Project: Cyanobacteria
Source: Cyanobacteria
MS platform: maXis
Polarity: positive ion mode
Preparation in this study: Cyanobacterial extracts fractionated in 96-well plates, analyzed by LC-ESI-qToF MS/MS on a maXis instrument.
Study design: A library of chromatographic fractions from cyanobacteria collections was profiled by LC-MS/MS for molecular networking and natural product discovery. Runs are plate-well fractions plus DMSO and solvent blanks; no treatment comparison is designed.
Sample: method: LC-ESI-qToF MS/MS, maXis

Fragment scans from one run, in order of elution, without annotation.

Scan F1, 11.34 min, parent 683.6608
# mass/charge, abundance
90.9792, 614
136.1075, 458
150.1278, 578
207.0752, 506
223.0626, 482
226.9525, 1000
252.2782, 446
265.9562, 422
296.2144, 674
311.2944, 446
341.0288, 470
345.8999, 482
364.0800, 482
376.2104, 747
406.3847, 590
413.8916, 626
435.2205, 602
469.9402, 494
475.0870, 554
475.9461, 458
498.8994, 518
522.8696, 578
564.6891, 434
569.4461, 482
585.4052, 446
613.3392, 723
614.2710, 458
616.5810, 542
617.5734, 638
641.5112, 458
643.3873, 458
644.9528, 434
665.4667, 602
667.4443, 446
681.4258, 494
681.7225, 542

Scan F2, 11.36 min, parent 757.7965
# mass/charge, abundance
107.0945, 345
115.0535, 296
135.0020, 278
146.9135, 247
151.1472, 278
158.9653, 308
173.0733, 271
200.9576, 247
218.8315, 315
226.9535, 1000
227.9560, 265
280.9596, 247
305.2141, 247
341.2693, 259
342.2183, 265
356.1114, 271
362.9095, 278
401.9506, 352
409.2717, 284
422.2006, 253
429.2411, 339
430.9060, 481
431.2675, 302
480.2466, 278
493.4343, 253
537.9938, 271
552.9520, 271
561.5001, 278
582.3982, 259
645.4407, 358
687.4315, 308
693.3076, 259
724.7657, 339
754.5205, 333
755.4641, 740
755.6025, 426

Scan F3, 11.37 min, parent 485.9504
# mass/charge, abundance
129.9853, 767
135.0031, 612
175.0210, 524
201.8612, 544
216.9196, 427
226.9465, 398
243.9399, 476
258.2621, 350
265.9672, 476
271.9417, 359
275.1121, 456
282.8237, 534
285.0969, 359
313.2155, 379
319.1469, 398
329.1031, 476
331.1782, 389
333.2199, 350
352.8822, 408
409.4891, 505
411.2504, 369
419.2499, 427
442.3007, 913
443.3057, 583
447.2886, 505
447.4443, 427
453.8009, 408
456.2541, 515
460.3087, 359
466.4681, 379
468.4900, 447
469.7872, 466
482.7877, 777
483.2762, 1000
483.3662, 418
484.3795, 505

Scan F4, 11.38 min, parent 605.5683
# mass/charge, abundance
95.0847, 259
130.1695, 316
133.0867, 238
150.1316, 254
158.9637, 280
171.1030, 233
173.0789, 223
211.1073, 238
226.9540, 518
265.9632, 637
309.2431, 425
310.2549, 223
333.9434, 441
362.9215, 316
391.2080, 295
398.1389, 332
401.9350, 793
401.9713, 244
406.3352, 337
450.7466, 249
463.2862, 254
469.9228, 415
505.9239, 228
511.3805, 228
515.9034, 275
533.4119, 316
560.5067, 228
569.3962, 1000
570.3947, 612
571.3894, 777
572.3887, 389
573.8454, 228
603.2869, 487
603.3444, 368
603.4312, 513
603.8356, 332

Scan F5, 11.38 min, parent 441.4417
# mass/charge, abundance
71.9539, 70
149.0267, 70
173.1653, 63
193.1932, 77
236.9847, 63
242.2861, 84
245.1912, 85
261.1226, 82
265.9676, 68
299.1515, 63
306.9202, 91
333.1950, 63
371.1651, 84
372.1677, 108
372.9896, 71
389.1738, 78
399.2433, 91
399.2870, 73
402.2865, 73
431.2641, 87
432.1281, 73
438.2382, 122
438.5060, 1000
439.1047, 63
439.1547, 70
439.2430, 49
439.2852, 105
439.3340, 96
439.5059, 920

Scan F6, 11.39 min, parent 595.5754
# mass/charge, abundance
134.1124, 286
184.8828, 582
186.9038, 214
218.1099, 233
226.9507, 301
237.2304, 238
244.1268, 243
252.8841, 204
254.2778, 238
255.2433, 306
256.2328, 214
257.0712, 281
287.2591, 1000
298.3295, 277
338.3503, 272
388.8530, 243
393.0142, 209
419.3810, 218
492.5560, 228
496.5737, 223
498.3977, 223
509.2616, 238
519.4753, 223
525.2968, 471
526.2816, 286
528.2736, 218
538.5856, 262
550.5834, 209
553.4500, 209
554.3809, 209
556.8854, 374
558.5602, 301
562.8267, 262
592.5942, 233
593.2869, 320
593.3221, 480

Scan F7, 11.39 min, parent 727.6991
# mass/charge, abundance
153.0713, 225
174.0802, 203
200.1239, 208
226.9524, 186
245.2223, 178
252.8806, 504
271.1880, 246
294.9450, 246
320.8636, 373
329.2372, 343
349.1996, 203
375.1677, 212
385.1765, 174
387.2607, 174
422.8761, 174
427.2901, 182
430.9191, 178
434.8996, 191
441.2920, 191
442.3168, 186
451.3382, 191
452.2898, 186
474.9513, 216
513.7274, 225
575.3812, 178
591.1275, 174
592.8124, 174
593.2676, 174
651.8981, 174
656.3100, 186
660.3583, 178
685.4360, 1000
686.4361, 589
687.4900, 182
704.4335, 182
725.9190, 203

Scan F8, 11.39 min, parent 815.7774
# mass/charge, abundance
150.1257, 506
150.1510, 284
158.9600, 352
189.1437, 352
208.0368, 296
226.9514, 1000
254.0752, 241
265.9604, 241
270.9803, 562
282.7305, 296
294.9423, 259
297.8898, 278
302.9766, 284
305.9763, 247
313.1492, 315
338.3393, 241
351.2550, 241
367.3127, 253
378.1742, 241
396.4217, 253
437.8922, 346
446.2548, 272
459.3584, 327
467.4019, 259
475.3243, 352
533.2057, 253
535.2844, 272
539.9208, 259
546.9478, 284
548.4798, 327
611.8658, 266
702.8712, 266
718.4066, 278
780.6668, 309
812.6309, 247
813.4840, 414

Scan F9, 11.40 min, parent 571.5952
# mass/charge, abundance
121.1007, 90
122.0990, 85
123.0992, 92
149.1314, 102
150.1356, 97
157.0815, 95
159.1395, 155
166.0195, 87
183.1718, 130
200.9566, 87
217.0844, 87
224.2189, 107
226.9472, 79
265.9656, 127
275.1676, 90
276.1619, 84
282.3161, 77
285.2120, 97
289.9086, 87
303.0082, 84
309.2409, 431
310.2415, 135
311.2441, 94
372.1759, 89
413.2676, 80
430.9135, 89
434.9292, 87
437.2422, 84
452.3454, 90
461.9640, 82
525.4565, 79
530.5460, 85
535.4294, 363
536.4432, 105
569.3145, 1000
569.4567, 115

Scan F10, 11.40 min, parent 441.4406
# mass/charge, abundance
115.1072, 58
123.1103, 62
127.0355, 62
129.9857, 69
184.8938, 74
185.1591, 62
207.9998, 103
226.9473, 72
231.0784, 74
242.2877, 74
243.2861, 50
257.0332, 61
265.9615, 69
270.1540, 53
275.1115, 102
277.9404, 53
286.3152, 65
302.9805, 71
315.1527, 103
331.1683, 61
341.1895, 61
357.1562, 103
367.2026, 59
368.9203, 61
371.1673, 100
399.2121, 86
434.9126, 64
438.2445, 68
438.3744, 56
438.5034, 1000
439.2475, 117
439.5072, 721

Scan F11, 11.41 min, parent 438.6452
# mass/charge, abundance
129.9925, 1000
165.0145, 780
170.1909, 627
186.8874, 559
217.1108, 830
238.0658, 593
239.2769, 627
243.1178, 762
301.1801, 695
304.9786, 627
331.1502, 627
347.1581, 593
356.1838, 762
357.1458, 661
359.2206, 695
371.1724, 762
435.2239, 593
436.4493, 678

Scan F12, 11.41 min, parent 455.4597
# mass/charge, abundance
158.9698, 308
175.0242, 338
183.0156, 338
184.9000, 241
209.0341, 354
218.9264, 293
226.2494, 346
228.2440, 421
250.9514, 361
286.2075, 323
291.2347, 293
300.3300, 293
318.8689, 323
319.1354, 338
372.1603, 293
385.2435, 301
399.1286, 293
419.7402, 263
436.4908, 414
452.5136, 466
453.2457, 316
453.3475, 391
453.5037, 542
453.5325, 1000

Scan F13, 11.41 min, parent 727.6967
# mass/charge, abundance
177.1152, 244
226.9519, 622
251.0554, 228
260.9236, 233
262.9846, 254
268.9453, 218
272.2215, 280
287.1474, 228
296.1585, 207
307.1438, 285
317.1445, 244
361.3015, 207
372.9017, 259
388.9349, 218
420.8007, 269
435.0122, 301
469.3402, 218
481.9545, 244
488.8543, 218
545.4141, 218
571.4322, 311
593.8259, 228
595.4173, 228
602.4096, 233
614.9269, 223
620.5991, 238
658.3892, 213
685.4355, 617
685.6089, 233
686.4496, 1000
687.4501, 311
723.5456, 285
724.5105, 218
725.0411, 254
725.3978, 352
725.4705, 384

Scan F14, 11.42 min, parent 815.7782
# mass/charge, abundance
135.0021, 299
150.1462, 333
151.1380, 449
158.9588, 286
197.9711, 299
226.9502, 1000
230.9634, 286
233.0850, 286
252.8778, 490
270.9748, 293
301.0856, 279
309.8452, 333
337.1377, 299
338.3581, 272
339.9777, 279
346.2283, 381
362.2438, 286
379.9212, 333
404.9149, 333
436.1251, 306
524.8135, 272
535.2944, 299
559.9188, 286
566.3543, 293
600.8918, 272
610.8041, 279
614.3749, 293
672.4965, 306
677.7783, 327
700.6584, 340
717.5812, 279
747.4128, 286
812.4802, 496
812.6362, 367
813.5057, 429
813.6594, 388

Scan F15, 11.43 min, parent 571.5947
# mass/charge, abundance
96.9235, 72
109.0997, 78
157.1033, 86
158.9693, 78
159.1349, 68
181.1267, 63
188.1006, 76
199.1745, 67
200.9486, 92
234.2596, 59
237.2243, 100
250.9111, 60
269.1255, 80
284.2961, 60
287.2668, 70
287.3104, 67
293.2083, 59
309.2422, 346
310.2452, 76
337.1523, 61
371.8814, 66
385.2484, 60
405.1465, 76
412.3470, 59
448.3733, 72
449.2922, 63
483.2977, 75
502.8381, 60
513.4183, 59
517.2712, 61
535.4364, 193
537.5336, 63
564.3499, 59
569.3136, 1000
569.4613, 57

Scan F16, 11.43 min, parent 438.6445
# mass/charge, abundance
181.1956, 728
214.2522, 728
226.9539, 728
237.9712, 652
240.2696, 561
242.2783, 697
249.1241, 591
275.1155, 697
303.1406, 576
336.9660, 879
351.1520, 546
371.1647, 1000
436.2986, 500

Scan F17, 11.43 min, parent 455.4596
# mass/charge, abundance
165.0114, 418
184.8918, 490
192.9838, 418
230.2510, 470
300.2066, 357
320.8708, 408
367.1426, 378
371.1987, 368
385.1851, 276
389.1793, 368
392.4283, 408
411.3698, 368
413.2595, 408
419.2482, 969
436.4795, 368
437.5027, 357
452.4898, 1000
452.7657, 398
453.2061, 439
453.2438, 694
453.3086, 909
453.5162, 735
453.7781, 378

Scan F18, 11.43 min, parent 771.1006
# mass/charge, abundance
104.9827, 83
108.0796, 102
129.9861, 85
139.0706, 77
145.0009, 98
158.9633, 307
159.9618, 87
172.1359, 79
177.0733, 81
207.1346, 79
217.1080, 81
226.9511, 1000
304.9725, 79
305.1497, 97
335.2188, 98
362.9250, 110
371.2447, 98
379.7577, 145
430.9155, 392
456.8459, 98
498.8996, 413
499.9511, 89
509.4047, 89
519.3685, 95
522.8391, 89
545.3737, 83
551.3147, 102
566.8902, 205
634.8745, 185
635.8660, 79
656.3942, 85
702.8681, 95
757.0684, 89
768.3439, 89
768.4280, 131
769.4224, 120

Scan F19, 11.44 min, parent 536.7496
# mass/charge, abundance
122.0950, 770
124.1127, 410
142.9382, 459
173.0848, 361
197.9780, 336
209.0490, 352
223.1036, 459
243.9371, 336
249.7998, 418
253.0683, 336
265.9671, 516
282.3436, 352
284.2941, 1000
284.3297, 434
285.3054, 352
286.3092, 344
298.2998, 361
300.3204, 508
301.9674, 393
304.9725, 336
337.1454, 352
425.7919, 336
467.2575, 508
469.3262, 467
471.7887, 336
494.0914, 336
500.8146, 377
506.2974, 401
518.4575, 393
520.5952, 336
533.5751, 451
534.3324, 459
534.5695, 737

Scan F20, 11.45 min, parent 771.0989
# mass/charge, abundance
107.9659, 98
108.0824, 139
158.9664, 262
175.1301, 114
183.0620, 96
216.9239, 101
226.9508, 1000
235.0919, 101
241.1403, 98
257.1007, 96
266.9595, 101
294.9401, 150
335.2154, 96
362.9278, 264
364.9274, 143
430.9139, 479
432.9079, 112
469.9297, 157
498.9008, 376
498.9910, 112
521.2797, 103
522.6070, 103
526.4987, 96
566.8916, 212
567.9057, 130
568.0670, 96
568.8876, 139
597.3192, 112
606.3738, 101
634.8766, 309
706.5297, 112
747.4153, 101
766.9443, 98
767.5647, 226
769.5293, 128
769.5936, 121

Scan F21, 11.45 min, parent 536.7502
# mass/charge, abundance
122.0940, 673
129.9836, 554
173.0247, 382
226.9601, 364
229.9644, 436
233.2012, 463
254.2823, 463
265.9684, 400
270.3158, 600
284.2943, 682
285.2997, 500
293.7607, 409
298.3516, 355
336.9249, 927
337.1416, 382
371.1760, 355
397.7915, 436
406.9591, 355
424.4467, 436
447.2916, 364
454.2109, 355
465.7838, 364
469.3376, 982
470.3224, 436
471.7844, 409
471.8194, 482
507.3102, 364
512.3328, 427
525.1847, 373
533.6118, 409
534.3412, 355
534.5807, 1000

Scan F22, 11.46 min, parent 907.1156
# mass/charge, abundance
158.9644, 131
200.9532, 102
226.9501, 1000
227.0020, 91
227.9520, 109
265.9634, 131
283.2607, 94
292.9837, 111
294.9481, 100
321.2014, 92
359.0522, 105
362.9325, 150
364.9350, 87
402.9511, 109
415.0264, 87
430.3989, 104
430.9190, 91
441.3068, 126
494.5623, 224
498.8923, 209
522.5919, 111
534.2978, 91
541.9874, 89
566.8925, 203
567.8997, 85
634.8719, 198
635.8918, 113
640.9642, 122
702.8729, 153
770.8412, 102
783.6031, 91
809.3484, 148
838.8328, 104
903.5565, 190
904.5606, 240
905.5858, 196

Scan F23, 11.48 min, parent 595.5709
# mass/charge, abundance
131.1617, 374
133.1035, 444
158.9671, 717
186.8830, 384
232.0966, 505
235.2263, 384
236.1732, 546
244.2089, 475
257.0693, 434
257.1363, 425
269.2630, 737
282.2905, 455
282.3160, 434
294.9530, 556
340.3643, 384
350.2135, 495
362.9215, 1000
388.9403, 404
389.8655, 425
392.9413, 556
464.5168, 384
466.5358, 495
469.3549, 465
478.7512, 475
492.5541, 525
524.8156, 455
525.2844, 818
525.3672, 414
526.3847, 394
526.8505, 404
551.3661, 425
551.6278, 505
553.4554, 596
593.3967, 626
593.4597, 414
593.6342, 495

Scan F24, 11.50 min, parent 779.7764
# mass/charge, abundance
122.0969, 239
150.0810, 234
199.0959, 245
215.1662, 271
217.1027, 229
226.9538, 473
237.2261, 287
257.0765, 229
265.9688, 314
277.2053, 245
290.1332, 245
295.1570, 250
300.9726, 303
304.9831, 239
311.2633, 218
319.2253, 229
362.9232, 255
365.1402, 261
390.1614, 218
405.9842, 229
430.8984, 218
495.2923, 1000
495.3486, 234
496.2924, 484
498.8914, 229
505.9620, 223
519.0514, 266
522.6023, 250
537.9048, 298
546.9363, 223
583.8577, 234
633.5855, 229
658.3739, 218
712.0989, 223
777.5368, 447
777.5806, 367

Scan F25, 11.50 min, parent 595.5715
# mass/charge, abundance
123.9400, 309
171.0673, 276
185.8805, 316
226.9502, 1000
227.2058, 303
243.1248, 290
255.2317, 309
256.9671, 296
262.1118, 349
272.1009, 270
283.3376, 368
284.2594, 316
286.3228, 283
297.3317, 276
311.3118, 296
322.3506, 599
325.0641, 329
371.1682, 290
389.8589, 434
430.9203, 526
434.3540, 290
471.2575, 355
492.5474, 487
506.5670, 349
509.2703, 290
524.3049, 270
525.2820, 948
547.2714, 342
548.2616, 283
553.4537, 467
554.4625, 362
557.0006, 368
563.3722, 276
577.5765, 290
592.6405, 296
593.3188, 513

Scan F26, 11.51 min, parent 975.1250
# mass/charge, abundance
121.1033, 97
130.1563, 97
133.9771, 99
158.9654, 95
200.9588, 110
216.9239, 93
226.9530, 1000
227.9565, 110
242.0897, 99
257.1074, 102
271.0746, 93
287.0910, 93
294.1120, 218
300.9899, 108
301.2143, 118
351.1150, 161
362.9255, 336
375.2272, 110
403.2107, 102
430.9099, 112
434.9016, 95
442.2914, 129
502.5083, 110
558.5466, 99
561.1171, 93
634.8777, 93
702.8682, 182
725.3761, 110
809.8704, 180
838.8470, 279
903.1194, 108
909.7028, 95
912.6790, 110
970.9127, 106
971.6681, 142
972.6596, 135

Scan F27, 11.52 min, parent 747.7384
# mass/charge, abundance
150.1246, 350
200.9557, 341
224.9080, 350
226.9502, 733
242.9414, 375
243.9435, 383
244.9489, 358
245.0922, 358
250.8887, 566
265.9684, 367
303.2130, 458
304.9618, 400
367.7219, 433
379.9240, 367
430.9151, 375
432.8783, 400
446.8784, 433
447.9002, 508
453.7776, 341
459.9015, 483
467.3129, 392
469.3453, 500
494.2825, 1000
495.2896, 700
496.2886, 367
578.3553, 350
578.9105, 400
610.9968, 383
613.3401, 333
703.3956, 442
709.3785, 950
710.3686, 492
711.4448, 350
744.8314, 633
745.5276, 575
745.8285, 392

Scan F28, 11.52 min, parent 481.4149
# mass/charge, abundance
175.0508, 286
177.1181, 474
187.9913, 240
226.9557, 234
227.1725, 363
228.2340, 227
249.1804, 247
256.2622, 519
280.1411, 286
284.2962, 247
285.2964, 286
288.1737, 312
325.0600, 441
329.1623, 299
347.3033, 351
355.2275, 273
356.2670, 279
413.2642, 402
418.1159, 234
418.2177, 279
441.2960, 1000
442.3002, 688
443.2964, 279
447.3837, 831
448.3874, 441
449.3887, 227
452.9557, 286
468.8497, 260
474.8053, 260
478.2800, 247
479.2559, 396

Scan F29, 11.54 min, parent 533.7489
# mass/charge, abundance
158.9648, 516
198.2178, 214
223.1955, 208
226.9493, 1000
227.9529, 208
256.2654, 516
265.9693, 422
269.1905, 286
284.2967, 385
284.3294, 198
285.3031, 177
285.3368, 193
306.1652, 198
309.2330, 229
333.1094, 167
363.1652, 271
379.7379, 182
380.2848, 188
408.3810, 177
430.9186, 188
446.2015, 188
454.7784, 208
455.3179, 234
469.3131, 146
471.7925, 193
489.8014, 188
492.3190, 193
529.9023, 188
531.3457, 307
531.3789, 177
531.5142, 188
531.5521, 203

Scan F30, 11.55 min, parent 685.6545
# mass/charge, abundance
120.9873, 51
150.1278, 63
226.9508, 78
227.9593, 46
257.1011, 57
263.9673, 60
265.9688, 48
268.9658, 50
271.0124, 61
276.9470, 48
311.2873, 45
331.1658, 49
332.1623, 54
345.0198, 45
353.0526, 68
379.9314, 49
391.2115, 45
425.8866, 57
432.2542, 56
447.2999, 50
484.3264, 45
522.6024, 59
525.3533, 55
545.9457, 49
549.3307, 46
553.1567, 49
568.3656, 52
601.2679, 48
611.3224, 46
618.9467, 48
619.4765, 50
668.8453, 54
672.1118, 51
678.4455, 49
681.8969, 62
683.4358, 1000
